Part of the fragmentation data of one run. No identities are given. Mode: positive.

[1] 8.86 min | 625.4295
> 40 %: m/z 622.0295
10–40 %: m/z 623.0334
≤ 10 %: m/z 117.0946 157.1220 175.1364 184.8934 291.9368 331.9567 351.9655 353.9612 389.2487 393.9686 415.9764 447.2938 455.9912 475.9911 477.9903 540.0044 541.0079 558.0223 621.8483 623.6799

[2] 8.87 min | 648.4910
> 40 %: m/z 87.0483 108.0899 117.0941 173.1196

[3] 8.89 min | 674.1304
> 40 %: m/z 670.4578 670.9564 671.4633
10–40 %: m/z 99.0837 115.0793 133.0894 144.0763 641.4405 671.1875 671.9618
≤ 10 %: m/z 89.0644 117.0943 393.2113 619.4071 670.7034

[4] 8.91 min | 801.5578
> 40 %: m/z 99.0829 117.0940 157.1237 175.1373 186.1282
10–40 %: m/z 108.0891 115.0779 176.1361 233.1782 313.1999 447.2981

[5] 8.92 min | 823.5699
> 40 %: m/z 87.0482 115.0793 117.0940 175.1374 767.1631
10–40 %: m/z 99.0837 233.1768 447.2946 563.3734 695.4159

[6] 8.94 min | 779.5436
> 40 %: m/z 99.0845 115.0779 117.0943 175.1333
10–40 %: m/z 87.0482 108.0894 137.1100 157.1235 186.1286 188.1075 233.1769 331.2100 389.2485 447.2937 505.3390 549.3203 607.3692 693.9960 722.4809 777.5848

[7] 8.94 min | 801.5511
> 40 %: m/z 87.0449 99.0856 115.0787 117.0952 137.1084 157.1052 175.1364 389.2585 447.2887 651.3899
10–40 %: m/z 108.0911 186.1241 233.1785 361.1923 429.2814 446.2759 504.3394 535.3118 621.4185 767.4813 781.8370

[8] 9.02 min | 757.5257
> 40 %: m/z 87.0477 117.0937 157.1253 175.1343 186.1255 255.1617 389.2465 447.2484 448.3018 563.3503 621.3856 698.1198 698.4459 728.5068 737.4980 737.8138 754.7691

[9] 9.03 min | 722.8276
> 40 %: m/z 117.0947 175.1354
10–40 %: m/z 87.0484 108.0896 133.0838 157.1254 177.1162 349.1866 449.2759 663.4458 668.7681 719.4910

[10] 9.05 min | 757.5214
> 40 %: m/z 87.0476 99.0840 117.0951 175.1315 186.1292 728.4988 729.0096
10–40 %: m/z 115.0777 147.1045 157.1046 331.2054 361.2136 389.2519 447.2977 505.3102 708.1256

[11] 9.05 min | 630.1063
> 40 %: m/z 223.0658 299.0630 355.0716
10–40 %: m/z 225.0463 281.0521 285.0119 286.0121 297.0862 300.0665 356.0736 357.0693 359.0295 371.1033 372.1048 429.0911
≤ 10 %: m/z 73.0520 149.0469 167.0589 224.0681 267.0029 358.0693 373.0889

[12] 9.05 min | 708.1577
> 40 %: m/z 89.0631 117.0963 144.0798 670.4568 706.4634
10–40 %: m/z 175.1378 654.1368 670.9578

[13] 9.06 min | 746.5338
> 40 %: m/z 744.8494
10–40 %: m/z 117.0942
≤ 10 %: m/z 117.0585 175.0994 233.1816 389.2183 389.2525 438.2875 447.2555 447.2970 467.3038 505.3000 505.3351 563.3397 621.3871 679.4391 693.4462 693.7942 737.4533 744.4978 744.7731 746.5287

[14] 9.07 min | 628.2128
> 40 %: m/z 223.0664 285.0113 299.0635 355.0713
10–40 %: m/z 73.0514 167.0594 224.0665 225.0464 281.0536 300.0649 356.0717 357.0705 359.0305 371.1041
≤ 10 %: m/z 267.0031 286.0108 287.0099 297.0836 301.0613 360.0303 373.0884 429.0900

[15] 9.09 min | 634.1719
> 40 %: m/z 357.0692 630.7549 631.0809
10–40 %: m/z 115.0772 117.0936 167.0615 223.0677 224.0701 225.0633 226.0429 285.0182 286.0114 287.0086 301.0609 302.0648 355.0730 356.0701 358.0676 359.0639 374.0978 630.4176 631.4259

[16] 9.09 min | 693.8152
> 40 %: m/z 117.0974 133.0887 691.4531
10–40 %: m/z 89.0643 144.0804 175.1344 389.2583 393.2066 396.2393 439.2819 446.2847 447.2976 467.8208 505.3389 633.1603 679.4660 690.5128 691.7816

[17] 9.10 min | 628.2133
> 40 %: m/z 223.0658 299.0636 355.0721
10–40 %: m/z 167.0589 224.0682 225.0466 281.0516 285.0119 286.0132 300.0635 356.0735 357.0657 359.0277 371.1022 429.0846 624.7431 625.0709 625.4105 625.7451
≤ 10 %: m/z 301.0627 360.0376 372.1062

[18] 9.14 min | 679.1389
> 40 %: m/z 87.0479 117.0936 144.0781 175.1346 177.1148 447.2898 505.3249 675.9355 676.4307 677.4448
10–40 %: m/z 115.0807 233.1720 284.8188 363.1988 622.4161

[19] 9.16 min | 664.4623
> 40 %: m/z 87.0500 89.0594 99.0848 108.0905 115.0779 117.0968 157.1286 175.1339 233.1805 313.2029 447.2908 505.3287 609.4045 610.0774 661.4055 661.4492 662.4246

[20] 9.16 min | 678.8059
> 40 %: m/z 117.0936 157.1237 175.1348 233.1739
10–40 %: m/z 87.0509 124.0845 133.0887 389.2475 447.2942 505.3293 525.2794 641.3655

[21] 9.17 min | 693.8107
> 40 %: m/z 99.0875 117.0948 157.1242 389.2510 691.4664
10–40 %: m/z 108.0910 175.1339 331.2121 635.4083

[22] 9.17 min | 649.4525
> 40 %: m/z 99.0835 115.0776 117.0927 133.0879 175.1358 535.3356 646.4985 647.0763 647.4338
10–40 %: m/z 87.0487 157.1247 389.2487 463.2863 476.7678 646.7359

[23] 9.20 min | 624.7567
> 40 %: m/z 622.0277
10–40 %: m/z 540.0064 623.0319
≤ 10 %: m/z 87.0473 117.0927 133.0914 285.0104 299.0677 331.9501 355.0691 393.9676 413.9686 415.9732 455.9860 475.9928 477.9857 558.0170 621.4219 621.9272 622.9791

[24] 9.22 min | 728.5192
> 40 %: m/z 117.0936 157.1238 175.1359 447.2931 505.3291 563.3729 726.7942
10–40 %: m/z 87.0471 108.0893 115.0794 137.1097 186.1290 195.1535 233.1743 313.2032 389.2505 429.2794 506.3391 621.4254 673.4425 673.7729 725.4527

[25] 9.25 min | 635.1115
> 40 %: m/z 89.0624 108.0881 115.0763 117.0956 133.0898 175.1347 389.2427 393.2162 447.2903 505.3275 563.3796 621.4130 625.3732 631.9138 632.1610 632.4041 632.6567 633.1555 633.4153
10–40 %: m/z 157.1236 567.3568 581.3571

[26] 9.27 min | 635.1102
> 40 %: m/z 115.0793 117.0927 175.1367 389.2510 433.2372 447.2919 633.1528
10–40 %: m/z 87.0474 99.0835 157.1280 233.1764 284.8102 331.2087 349.1861 563.3815 621.4108 625.3964 631.9075 632.1513 632.4037 632.7242 633.4097

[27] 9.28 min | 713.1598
> 40 %: m/z 87.0482 115.0809 117.0943 133.0889 144.0809 151.0853 175.1346 284.8151 389.2478 475.3036 505.3299 513.3039 658.7631 659.4198 679.4533 696.2305 698.7902 709.4697 710.1137 710.4662

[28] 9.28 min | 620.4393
> 40 %: m/z 475.9958 477.9897 540.0052
10–40 %: m/z 87.0469 108.0884 117.0916 175.1313 291.2202 331.2084 331.9593 349.1852 389.2510 393.9703 413.9719 415.9730 447.2947 455.9875 505.3335 540.9913 558.0200 617.4185
≤ 10 %: m/z 184.8945

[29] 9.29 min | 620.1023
> 40 %: m/z 540.0046
10–40 %: m/z 99.0838 117.0940 133.0878 175.1369 342.2221 349.1807 389.2501 393.9745 415.9721 455.9911 457.9854 475.9970 477.9897 558.0200 617.4257
≤ 10 %: m/z 87.0467 157.1281 233.1770 351.9602 523.3021 541.0026

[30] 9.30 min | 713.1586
> 40 %: m/z 87.0472 89.0635 99.0835 117.0902 157.1246 175.1390 233.1779 284.8191 389.2590 480.2825 505.3344 563.3755 621.4100 658.7556 659.1030 679.4512
10–40 %: m/z 177.1142 447.2938

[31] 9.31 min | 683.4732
> 40 %: m/z 99.0839 108.0900 117.0947 133.0896 680.4486 681.4465
10–40 %: m/z 87.0475 115.0777 175.1340 177.1162 186.1275 233.1756 284.8160 313.1962 349.1873 361.2133 440.2492 479.2818 679.9303 680.7560 681.0874 681.7750

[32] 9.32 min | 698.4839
> 40 %: m/z 695.7249 695.9726 696.2234 696.4644
10–40 %: m/z 99.0845 101.1014 117.0934 175.1364 389.2600 433.2805 437.2299 469.2755 505.3317 525.2873 549.3453 683.4555 695.4603 696.7204 696.9598

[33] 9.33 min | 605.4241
> 40 %: m/z 117.0931 424.2681 563.3837 603.4075
10–40 %: m/z 133.0898 374.2377 389.2527 490.3146 595.3666

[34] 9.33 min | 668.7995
> 40 %: m/z 79.0691 87.0471 117.0937 447.2844 507.3181 563.3643 666.2045 666.4294
10–40 %: m/z 99.0850 102.0695 115.0790 133.0888 175.1357 284.8112 313.1985 505.3432 585.3807 609.3752 621.4237 648.7715 665.4507 665.9507

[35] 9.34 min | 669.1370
> 40 %: m/z 89.0633 108.0886 115.0791 117.0937 133.0893 157.1259 175.1355 177.1174 284.8174 332.0986 553.3210 665.9818 666.2064 666.4114 666.4543 666.7195 666.7649
10–40 %: m/z 103.0414 233.1782 393.2162 525.8468

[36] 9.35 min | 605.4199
> 40 %: m/z 157.1203 447.2972 563.3801 603.4052

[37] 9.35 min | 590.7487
> 40 %: m/z 117.0941 175.1347 447.2928 505.3379 551.3433 588.1410 588.3781 588.5618 588.6423
10–40 %: m/z 233.1771 377.2206 435.2577 587.5438

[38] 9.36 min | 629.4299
> 40 %: m/z 117.0948 175.1365 355.0603 505.3362
10–40 %: m/z 108.0908 115.0766 133.0907 299.0598 313.1975 352.2187 359.0245 389.2508 402.2509 447.2885 526.3315 605.4004 605.7458 610.4054 621.4269 626.9263 627.9146

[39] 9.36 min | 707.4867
> 40 %: m/z 99.0847 103.0411 108.0888 117.0960 133.0885 175.1374 233.1817 447.2970 506.3097 654.0865 654.4323 654.7905 683.7827 684.1164 704.5278 705.5092
10–40 %: m/z 132.1035 425.2675 564.3450 651.4161 654.7589 683.4562

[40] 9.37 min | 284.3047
> 40 %: m/z 70.0699 83.0905 84.0847 266.2860
10–40 %: m/z 97.1043 98.1014 267.2907

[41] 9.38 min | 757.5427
> 40 %: m/z 87.0476 117.0937 175.1343 447.2945 505.3343 621.4170 679.4599 737.5007 754.2605
10–40 %: m/z 99.0839 108.0904 133.0873 157.1253 186.1311 233.1753 389.2501 418.2604 506.3358 698.1232 698.4586 698.7932 754.5200

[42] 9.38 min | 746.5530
> 40 %: m/z 744.8469
10–40 %: m/z 99.0844 117.0942 157.1051 175.1357 233.1752 313.2008 331.2122 389.2510 447.2933 505.3363 563.3779 621.4211 679.4617 737.5034 743.4943
≤ 10 %: m/z 157.1254 371.2454 564.3804 619.3960 693.4589 744.0010

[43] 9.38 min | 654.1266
> 40 %: m/z 89.0646 108.0889 117.0950 175.1356 313.1983 651.7482 652.0869
10–40 %: m/z 87.0463 133.0879 151.0862 176.1368 177.1147 349.1890 371.2442 389.2498 393.2060 419.2560 447.2833 509.2942 541.3488 625.4002 651.4018

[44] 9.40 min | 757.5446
> 40 %: m/z 117.0952 175.1353 389.2492 447.2915 505.3345 563.3726 621.4197 754.7596
10–40 %: m/z 81.0344 87.0482 115.0771 157.1241 186.1264 233.1765 313.2014 622.4216 679.4683 680.4612 732.1462 737.5105 754.5037 755.0148

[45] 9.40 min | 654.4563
> 40 %: m/z 99.0834 117.0926 133.0889 175.1338 177.1133 233.1784 389.2445 393.2114 567.3309 651.4042
10–40 %: m/z 157.1260 331.2017 407.2321 425.2625 453.2878 509.2985 563.3756 621.4042

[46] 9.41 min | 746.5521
> 40 %: m/z 744.8466
10–40 %: m/z 117.0950 175.1351 233.1786 389.2495 447.2944 505.3311 563.3748 621.4183 679.4626 737.5070 743.2598
≤ 10 %: m/z 108.0902 157.1079 157.1256 186.1255 313.2016 331.2104 390.2596 448.2968 687.4638 692.7943

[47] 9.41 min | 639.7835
> 40 %: m/z 157.1255 175.1359 636.4177 636.9323 637.4264 637.6824 637.9302
10–40 %: m/z 108.0893 115.0839 117.0951 284.8166 349.1854 447.2955 505.3288 563.3694 581.3509 595.3644 636.1611 637.0729 637.1846 637.3467 638.1777

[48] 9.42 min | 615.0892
> 40 %: m/z 87.0479 117.0936 175.1367 233.1781 359.2242 611.9089 612.4148

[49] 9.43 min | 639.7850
> 40 %: m/z 87.0476 115.0781 133.0888 284.8157 637.4376 637.6806 637.9368 638.1794
10–40 %: m/z 108.0898 117.0928 157.1224 175.1359 363.2065 371.2397 389.2511 417.2650 425.2540 447.2885 505.3361 563.3664 581.3458 637.0742

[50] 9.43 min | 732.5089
> 40 %: m/z 87.0475 108.0898 115.0761 117.0941 157.1264 175.1358 554.5162
10–40 %: m/z 99.0847 133.0877 166.1310 233.1772 244.1665 282.2799 300.2921 536.5015 563.3780 572.5311 654.4338 678.1138 678.4458 728.9960 729.4687

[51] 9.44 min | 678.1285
> 40 %: m/z 117.0942 389.2556 625.0922 654.1060
10–40 %: m/z 87.0483 103.0410 115.0763 137.1089 144.0795 166.1303 175.1356 233.1772 255.1661 404.2373 447.2901 611.3635 622.4103 624.7465 654.4300 654.7695 675.4562

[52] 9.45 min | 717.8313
> 40 %: m/z 87.0487 89.0652 108.0903 115.0795 117.0940 144.0840 175.1365 284.8157 361.2198 435.2550 507.3168 663.7703 668.7861 715.1285
10–40 %: m/z 99.0836 177.1126 333.1899 403.2502 419.2672 451.2557 663.4430 664.4382

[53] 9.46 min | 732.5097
> 40 %: m/z 87.0485 108.0897 115.0791 117.0936 137.1097 157.1254 175.1370 389.2510 621.4166 679.4550 728.9960 729.4949
10–40 %: m/z 133.0866 438.2974 467.3054 554.5068 563.3700 572.5205 678.7763 681.4446 717.4688 729.2472

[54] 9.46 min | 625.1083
> 40 %: m/z 622.0292
10–40 %: m/z 623.0344
≤ 10 %: m/z 99.0837 108.0903 115.0780 117.0939 175.1340 389.2509 393.9689 413.9791 415.9760 447.2949 475.9984 477.9859 478.9902 479.2773 539.9570 540.0076 541.0096 558.0228 621.4135 622.4229

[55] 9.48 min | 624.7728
> 40 %: m/z 622.0293
10–40 %: m/z 540.0073 623.0308
≤ 10 %: m/z 87.0489 99.0841 115.0773 117.0944 175.1356 393.9716 415.9678 421.2414 429.2872 447.2841 455.9918 461.2972 475.9919 477.9893 558.0156 563.3789 621.4206 622.4280 622.9702

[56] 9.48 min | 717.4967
> 40 %: m/z 115.0779 133.0884 175.1346 177.1158 284.8132 359.2080 468.3078 663.4337 663.7712 664.0974 715.4526 715.4915
10–40 %: m/z 117.0925 233.1772 366.2318 371.2388 447.3059 465.2689 505.3251 695.4448 696.9763 715.1251

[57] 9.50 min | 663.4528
> 40 %: m/z 117.0937 133.0893 175.1364 505.3364 639.4227 639.7648 659.9360 660.1960 661.4403
10–40 %: m/z 87.0475 89.0632 284.8190 389.2500 447.2907 519.3179 610.0842 610.4103 621.4031 640.4161 659.7025 660.4332 661.9517

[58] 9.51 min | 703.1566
> 40 %: m/z 117.0949 133.0846 447.2910 700.1144
10–40 %: m/z 87.0486 99.0817 108.0880 144.0788 157.1267 175.1409 177.1140 184.8941 233.1770 393.2049 410.2630 421.2436 482.3077 561.3604 648.7510 679.4589 688.1254 700.3630

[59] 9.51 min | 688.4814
> 40 %: m/z 684.9640 685.2162 685.4548
10–40 %: m/z 89.0633 99.0856 115.0788 117.0940 133.0862 144.0796 157.1250 175.1345 190.9033 389.2447 447.2881 449.2683 621.4184 634.0906 639.4258 685.7167 685.9607 686.0904 686.4464

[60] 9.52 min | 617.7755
> 40 %: m/z 117.0941 157.1233 175.1360 331.2070 455.9904 505.3339 540.0078 563.3793 614.7386 615.0656 615.4026
10–40 %: m/z 89.0630 151.0862 389.2509 432.2790 435.2627 447.2933 475.9838 477.9948 506.3358 551.3428 558.0092

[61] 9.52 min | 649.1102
> 40 %: m/z 117.0955 175.1378 409.2704 447.2926 505.3394 625.0835 629.4257 647.4360
10–40 %: m/z 87.0466 133.0861 302.8249 453.2773 534.3266 621.4102 646.5094 646.6716

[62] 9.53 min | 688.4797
> 40 %: m/z 117.0939 684.9630 685.2146 685.4665 685.7164
10–40 %: m/z 99.0834 115.0779 133.0891 157.1263 175.1343 177.1155 355.0710 356.0740 359.0276 409.2719 439.7881 447.2986 490.3138 505.3299 595.3640 685.9677 686.2258

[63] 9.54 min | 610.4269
> 40 %: m/z 117.0935 331.2084 389.2550 447.2933 563.3741
10–40 %: m/z 87.0477 89.0641 133.0880 157.1264 184.8941 233.1801 377.2197 410.2562 435.2610 468.2904 496.8339 497.3327 551.3445 565.3545

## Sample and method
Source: Mus musculus
Acquired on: impact
Infection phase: post
Treatment: Trypanosoma cruzi infection (CL+Luc)
Extract: 50% methanol
Health: Chagas disease (infected)
Time: day 90 post-infection
Material: feces
Latitude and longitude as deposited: 32.84 N, 117.26 W
Method: LC-MS C18 positive ESI, maXis Impact
MassIVE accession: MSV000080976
